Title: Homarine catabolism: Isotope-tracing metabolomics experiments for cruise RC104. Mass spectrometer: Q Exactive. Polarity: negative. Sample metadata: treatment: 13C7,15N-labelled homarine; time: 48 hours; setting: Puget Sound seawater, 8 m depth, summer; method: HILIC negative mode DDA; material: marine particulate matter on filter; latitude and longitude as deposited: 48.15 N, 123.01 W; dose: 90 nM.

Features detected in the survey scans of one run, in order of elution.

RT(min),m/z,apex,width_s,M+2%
8.04,272.9718,2.3e4,7,-
8.04,186.9649,2.1e4,25,-
8.04,109.0046,1.7e4,11,-
8.04,90.0263,1.5e4,30,-
8.04,189.0870,1.4e4,34,-
8.06,139.0153,9.3e4,17,-
8.06,266.0890,5.3e4,16,-
8.06,102.9873,3.5e4,52,-
8.06,111.0186,2.7e4,28,-
8.08,98.9654,4.2e4,58,-
8.11,164.0341,2.5e4,35,-
8.11,166.0499,2.3e4,15,-
8.12,121.0281,3.3e4,6,-
8.14,162.0410,3.6e4,16,-
8.14,196.0607,2.2e4,17,-
8.14,113.0343,1.5e4,38,-
8.16,212.0543,9.2e4,15,-
8.16,61.0167,6.0e4,12,-
8.16,235.9529,2.9e4,25,-
8.16,191.0187,2.4e4,27,-
8.18,96.9760,8.2e4,13,-
8.18,188.0918,2.7e4,17,-
8.18,189.0394,1.5e4,16,-
8.20,61.1150,8.3e4,5,-
8.20,170.9958,6.5e4,25,-
8.20,209.9680,5.7e4,18,-
8.20,211.2783,4.7e4,17,-
8.20,212.8745,4.4e4,5,-
8.20,121.0281,3.6e4,38,-
8.20,203.0816,3.3e4,7,-
8.20,135.0299,2.6e4,15,-
8.20,137.9854,1.3e4,12,-
8.20,204.9628,1.2e4,13,-
8.23,146.0446,7.2e4,19,-
8.23,129.0180,2.7e4,12,-
8.23,119.0336,2.2e4,52,-
8.25,154.9462,2.3e4,31,-
8.25,134.9593,1.8e4,31,-
8.25,61.0015,1.6e4,26,-
8.25,136.8618,1.5e4,50,-
8.25,158.0811,1.2e4,18,-
8.27,103.9188,3.9e4,8,-
8.30,172.9568,6.5e4,35,-
8.30,61.9901,1.2e4,33,-
8.31,61.0167,7.9e4,5,-
8.31,162.9589,4.4e4,20,-
8.33,140.9643,8.1e4,38,-
8.33,250.0362,1.2e4,12,-
8.35,203.0817,4.7e4,23,-
8.35,228.9312,2.2e4,31,-
8.35,216.0246,1.9e4,15,-
8.35,157.0105,1.2e4,27,-
8.38,180.9570,5.7e4,23,-
8.38,156.9420,3.9e4,28,-
8.38,246.9292,2.7e4,23,-
8.38,176.0318,2.3e4,18,-
8.40,154.0498,7.0e4,15,-
8.40,145.0507,4.9e4,7,-
8.40,114.0183,2.7e4,33,-
8.40,114.9004,2.2e4,27,-
8.40,194.0300,2.2e4,13,-
8.40,510.2086,1.2e4,14,-
8.42,61.0008,8.6e4,5,-
8.42,78.9174,5.6e4,5,-
8.42,212.1323,2.9e4,9,-
8.42,142.9619,1.6e4,25,-
8.42,172.9758,1.5e4,18,-
8.42,110.0597,1.2e4,9,-
8.42,62.9992,1.2e4,27,-
8.45,212.0937,9.8e4,23,-
8.45,61.1150,6.8e4,7,-
8.45,227.2008,1.7e4,28,-
8.45,176.8163,1.4e4,10,-
8.46,84.9498,3.2e4,10,-
8.46,178.8143,2.0e4,10,-
8.46,148.9606,1.9e4,21,-
8.46,222.9140,1.9e4,21,-
8.46,124.0003,1.6e4,11,-
8.50,145.0507,8.8e4,5,-
8.50,82.0284,8.3e4,5,-
8.50,136.0504,7.5e4,5,-
8.50,65.0131,7.4e4,5,-
8.50,110.0346,6.0e4,17,-
8.50,124.0503,6.0e4,5,-
8.50,134.0347,5.8e4,7,-
8.50,68.0128,5.8e4,5,-
8.50,105.0444,5.7e4,6,-
8.50,133.0507,5.4e4,12,-
8.50,131.0348,5.0e4,4,-
8.50,107.0237,4.9e4,6,-
8.50,122.0346,4.8e4,6,-
8.50,148.0504,4.6e4,9,-
8.50,121.0506,4.6e4,15,-
8.50,163.0614,4.5e4,16,-
8.50,111.0550,4.5e4,5,-
8.50,99.0186,4.4e4,58,-
8.50,150.0661,4.0e4,5,-
8.50,97.0393,3.7e4,5,-
8.50,138.0660,3.4e4,5,-
8.50,108.0190,3.3e4,6,-
8.50,95.0237,3.3e4,31,-
8.50,157.0508,2.9e4,19,-
8.50,159.0665,2.6e4,10,-
8.50,134.0711,2.6e4,12,-
8.50,186.0775,2.5e4,8,-
8.50,162.0661,2.3e4,12,-
8.50,93.0444,2.1e4,8,-
8.50,160.8481,2.1e4,10,-
8.50,65.9972,2.0e4,13,-
8.50,94.0284,1.5e4,10,-
8.50,119.0237,1.5e4,4,-
8.53,165.8933,8.8e4,7,-
8.53,61.0153,5.0e4,15,-
8.53,130.0397,3.7e4,8,-
8.53,137.0343,3.6e4,18,-
8.55,163.8953,8.7e4,7,-
8.55,94.9916,1.8e4,12,-
8.57,176.0917,9.7e4,20,-
8.57,252.8835,8.5e4,39,-
8.57,300.6839,2.7e4,9,-
8.57,359.0650,1.4e4,28,-
8.57,185.0211,1.3e4,21,-
8.59,167.8504,6.3e4,33,-
8.59,254.8815,6.2e4,75,-
8.61,211.2785,5.7e4,15,-
8.61,358.8727,5.5e4,14,-
8.61,212.8742,5.4e4,33,-
8.61,157.0858,1.4e4,8,-
8.63,118.9100,3.2e4,8,-
8.63,80.9277,2.7e4,23,-
8.63,159.0659,2.2e4,31,-
8.65,162.8398,5.1e4,32,-
8.65,130.0398,4.0e4,11,-
8.65,80.8771,3.3e4,11,-
8.65,171.1380,3.2e4,14,-
8.65,78.8806,2.7e4,10,-
8.65,78.9047,2.4e4,10,-
8.65,78.9300,2.1e4,13,-
8.65,94.9733,1.6e4,44,-
8.65,211.0663,1.4e4,10,-
8.65,109.0757,1.2e4,20,-
8.67,158.0071,8.0e4,111,-
8.67,457.8662,7.0e4,16,-
8.67,61.9980,4.1e4,37,-
8.67,61.0356,3.1e4,20,-
8.67,468.8632,2.9e4,16,-
8.67,136.9081,2.7e4,12,-
8.67,100.0390,2.6e4,17,-
8.67,120.9080,2.6e4,31,-
8.67,211.9127,2.4e4,13,-
8.67,61.9920,2.1e4,20,-
8.67,343.8794,1.8e4,12,-
8.67,360.8706,1.7e4,7,-
8.67,142.9051,1.6e4,12,-
8.67,162.9001,1.5e4,12,-
8.67,93.0163,1.4e4,132,-
8.67,123.6802,1.4e4,12,-
8.67,123.6358,1.3e4,60,-
8.69,377.6020,3.9e4,39,-
8.69,200.8220,3.7e4,22,-
8.69,345.8773,2.1e4,11,-
8.69,62.9928,1.8e4,28,-
8.69,247.8052,1.5e4,10,-
8.71,299.6846,1.0e5,51,-
8.71,375.6041,6.4e4,38,-
8.71,61.0360,6.1e4,27,-
8.71,470.8609,4.5e4,9,-
8.71,207.8980,4.3e4,18,-
8.71,307.6769,4.0e4,51,-
8.71,260.7401,4.0e4,6,-
8.71,298.6865,3.6e4,11,-
8.71,146.0810,3.6e4,17,-
8.71,61.0136,3.1e4,10,-
8.71,138.0218,3.0e4,35,-
8.71,472.8591,2.1e4,54,-
8.73,266.7339,4.8e4,10,-
8.73,455.8682,4.5e4,20,-
8.73,61.0040,2.1e4,53,-
8.73,181.8412,1.8e4,26,-
8.73,330.8842,1.6e4,13,-
8.76,78.9219,8.0e4,13,-
8.76,78.9303,2.4e4,12,-
8.76,61.0086,2.0e4,39,-
8.76,198.8241,1.7e4,26,-
8.76,78.7367,1.5e4,34,-
8.78,80.9202,9.2e4,20,-
8.78,459.8640,4.8e4,17,-
8.78,101.0230,2.9e4,32,-
8.78,123.6584,1.5e4,18,-
8.80,143.9193,4.1e4,41,-
8.80,212.1316,3.5e4,11,-
8.80,231.9335,2.7e4,18,-
8.80,144.9202,2.4e4,56,-
8.82,226.7601,4.7e4,55,-
8.82,160.0967,3.1e4,10,-
8.82,101.0342,1.5e4,7,-
8.84,115.0039,1.9e4,30,-
8.84,123.6815,1.4e4,17,-
8.84,248.9728,1.4e4,13,-
8.84,78.9051,1.2e4,8,-
8.86,302.6821,1.0e5,53,-
8.86,115.0387,2.0e4,57,-
8.86,387.6702,1.9e4,18,-
8.86,134.0459,1.5e4,13,-
8.87,106.9794,3.2e4,17,-
8.87,96.9834,2.5e4,32,-
8.87,166.9563,1.5e4,10,-
8.89,133.0143,2.8e4,12,-
8.89,212.2366,2.1e4,6,-
8.93,92.0491,3.3e4,73,-
8.93,61.0048,2.3e4,11,-
8.93,146.0446,1.7e4,13,-
8.93,129.0373,1.5e4,10,-
8.96,171.8466,3.3e4,36,-
8.96,134.9593,2.8e4,38,-
8.96,236.0781,1.9e4,20,-
8.96,160.9531,1.9e4,50,-
8.96,212.1226,1.8e4,102,-
8.96,206.1621,1.7e4,10,-
8.96,90.9321,1.4e4,47,-
8.98,298.6836,5.7e4,50,-
8.98,65.0131,3.8e4,12,-
8.98,74.0234,2.7e4,58,-
8.98,245.8076,1.8e4,19,-
8.98,116.9582,1.6e4,23,-
8.98,100.9447,1.2e4,7,-
9.00,308.6756,4.3e4,54,-
9.00,211.2787,4.2e4,18,-
9.00,78.9129,2.8e4,35,-
9.00,63.9912,2.0e4,15,-
9.02,373.6061,4.4e4,40,-
9.02,468.8629,1.8e4,15,-
9.02,100.0390,1.7e4,14,-
9.02,194.9809,1.7e4,11,-
9.02,180.9570,1.7e4,29,-
9.04,91.0207,5.1e4,115,-
9.04,129.0545,1.8e4,13,-
9.04,122.9662,1.7e4,37,-
9.04,124.0002,1.7e4,14,-
9.04,176.9828,1.3e4,16,-
9.06,356.8748,6.0e4,65,-
9.06,391.6659,4.1e4,30,-
9.06,138.9061,2.7e4,44,-
9.06,71.0125,2.3e4,11,-
9.06,184.0064,1.4e4,15,-
9.07,169.8485,7.1e4,47,-
9.07,133.0507,4.2e4,10,-
9.07,96.9103,3.5e4,12,-
9.07,147.0664,3.2e4,17,-
9.07,171.0666,2.8e4,17,-
9.07,157.0507,2.6e4,17,-
9.07,131.0350,2.5e4,17,-
9.07,146.0711,2.1e4,17,-
9.07,159.0659,1.9e4,13,-
9.07,121.0030,1.6e4,10,-
9.07,157.0104,1.5e4,9,-
9.07,96.0077,1.5e4,24,-
9.07,112.9842,1.5e4,6,-
9.07,123.6812,1.4e4,81,-
9.09,88.0390,5.7e4,100,-
9.09,80.8771,2.8e4,10,-
9.11,292.6900,6.0e4,44,-
9.11,211.9116,4.5e4,8,-
9.11,136.9081,3.0e4,22,-
9.11,134.9806,1.5e4,27,-
9.11,393.6634,1.5e4,6,-
9.14,148.1119,4.1e4,150,-
9.14,212.2361,3.2e4,18,-
9.14,158.9552,1.7e4,49,-
9.14,211.7862,1.5e4,12,-
9.16,198.8241,1.7e4,12,-
9.16,243.7649,1.5e4,16,-
9.18,148.9606,2.8e4,24,-
9.18,212.1237,1.9e4,26,-
9.18,202.8198,1.7e4,20,-
9.20,141.0001,8.3e4,75,-
9.20,165.0182,3.1e4,39,-
9.22,389.6679,4.2e4,22,-
9.22,300.6842,3.8e4,33,-
9.24,96.9760,9.3e4,73,-
9.24,212.0165,3.4e4,54,-
9.24,187.0966,1.4e4,7,-
9.26,140.9643,7.2e4,33,-
9.26,176.9828,1.3e4,8,-
9.28,100.0390,2.5e4,13,-
9.28,107.0237,2.0e4,17,-
9.28,133.9838,2.0e4,36,-
9.28,134.0711,1.4e4,10,-
9.28,157.0504,1.4e4,13,-
9.28,310.6737,1.4e4,6,-
9.28,108.0553,1.3e4,7,-
9.30,76.9900,8.0e4,81,-
9.30,211.2788,5.1e4,11,-
9.30,300.6842,4.8e4,10,-
9.30,212.1305,3.5e4,38,-
9.30,94.9124,3.2e4,7,-
9.30,61.0255,2.5e4,28,-
9.30,360.8707,2.2e4,51,-
9.30,146.0446,1.2e4,11,-
9.32,91.0287,8.8e4,14,-
9.32,82.0396,6.7e4,6,-
9.32,132.9830,5.1e4,33,-
9.32,61.0361,4.5e4,42,-
9.32,123.0550,4.5e4,38,-
9.32,107.0430,4.2e4,5,-
9.32,103.9975,3.0e4,51,-
9.32,80.9107,2.9e4,17,-
9.32,163.8953,2.5e4,34,-
9.32,212.2378,2.3e4,11,-
9.32,412.1470,1.5e4,22,-
9.32,123.6582,1.4e4,45,-
9.34,141.0002,7.8e4,41,-
9.34,63.9993,3.7e4,68,-
9.34,165.8933,2.6e4,23,-
9.34,146.0963,2.1e4,16,-
9.37,151.0600,5.6e4,16,-
9.37,255.7352,4.2e4,13,-
9.37,248.7405,3.5e4,11,-
9.37,298.6865,3.4e4,14,-
9.37,206.1621,2.1e4,32,-
9.37,285.7072,1.9e4,10,-
9.37,248.9727,1.5e4,15,-
9.37,244.0822,1.5e4,13,-
9.38,153.0657,5.0e4,12,-
9.38,252.7359,4.5e4,10,-
9.38,228.0692,2.6e4,15,-
9.38,125.8988,2.0e4,26,-
9.40,259.7309,9.6e4,13,-
9.40,250.7382,7.0e4,14,-
9.40,75.9932,6.8e4,66,-
9.40,241.7574,3.7e4,10,-
9.40,243.7546,2.4e4,11,-
9.40,239.7598,2.2e4,11,-
9.43,258.7325,4.6e4,13,-
9.43,296.6884,4.2e4,10,-
9.43,110.0427,1.5e4,13,-
9.44,257.7330,1.0e5,13,-
9.44,256.7347,2.2e4,18,-
9.44,232.9847,2.1e4,12,-
9.44,150.9493,1.8e4,23,-
9.44,473.2814,1.4e4,7,-
9.46,176.8163,9.1e4,21,-
9.46,157.0147,7.8e4,34,-
9.46,123.9007,3.7e4,20,-
9.46,61.0364,3.7e4,30,-
9.46,261.7287,3.6e4,12,-
9.46,262.7277,2.4e4,17,-
9.48,91.0288,9.7e4,35,-
9.48,92.0240,9.6e4,6,-
9.48,82.0284,6.9e4,11,-
9.48,68.0128,5.8e4,12,-
9.48,134.0347,4.9e4,28,-
9.48,111.0550,4.7e4,22,-
9.48,208.7855,4.4e4,6,-
9.48,95.0237,3.5e4,12,-
9.48,212.1312,3.4e4,36,-
9.48,157.0507,2.9e4,7,-
9.48,138.0660,2.9e4,18,-
9.48,211.9459,2.4e4,17,-
9.48,125.0343,2.4e4,32,-
9.48,108.0189,2.3e4,20,-
9.48,217.7780,2.2e4,10,-
9.48,96.0553,2.0e4,21,-
9.48,159.0664,2.0e4,10,-
9.48,175.0615,1.6e4,13,-
9.48,80.9290,1.5e4,27,-
9.48,96.0077,1.4e4,15,-
9.48,116.0240,1.4e4,12,-
9.48,129.0544,1.3e4,19,-
9.48,140.0453,1.2e4,13,-
9.50,206.7882,7.1e4,16,-
9.50,213.7832,6.8e4,17,-
9.50,204.7907,5.5e4,13,-
9.50,260.7300,4.2e4,15,-
9.50,220.8931,3.6e4,28,-
9.50,180.8119,3.3e4,22,-
9.50,214.7823,3.2e4,15,-
9.50,136.8618,2.9e4,7,-
9.50,201.8013,2.7e4,22,-
9.50,332.8825,1.9e4,13,-
9.50,245.8075,1.9e4,20,-
9.50,265.9217,1.9e4,15,-
9.50,129.0180,1.2e4,20,-
9.52,61.1149,9.0e4,11,-
9.52,199.8041,8.3e4,28,-
9.52,158.8439,7.0e4,24,-
9.52,233.9314,6.1e4,26,-
9.52,211.7855,4.3e4,21,-
9.52,228.8767,3.2e4,14,-
9.52,226.8789,3.2e4,13,-
9.52,212.7848,1.7e4,10,-
9.52,116.8921,1.6e4,6,-
9.52,146.0711,1.5e4,10,-
9.55,215.7804,5.6e4,14,-
9.55,162.8398,5.4e4,21,-
9.55,231.9335,3.1e4,26,-
9.55,235.9295,3.0e4,27,-
9.55,84.9498,2.3e4,23,-
9.55,354.8769,2.1e4,17,-
9.55,468.8631,1.9e4,17,-
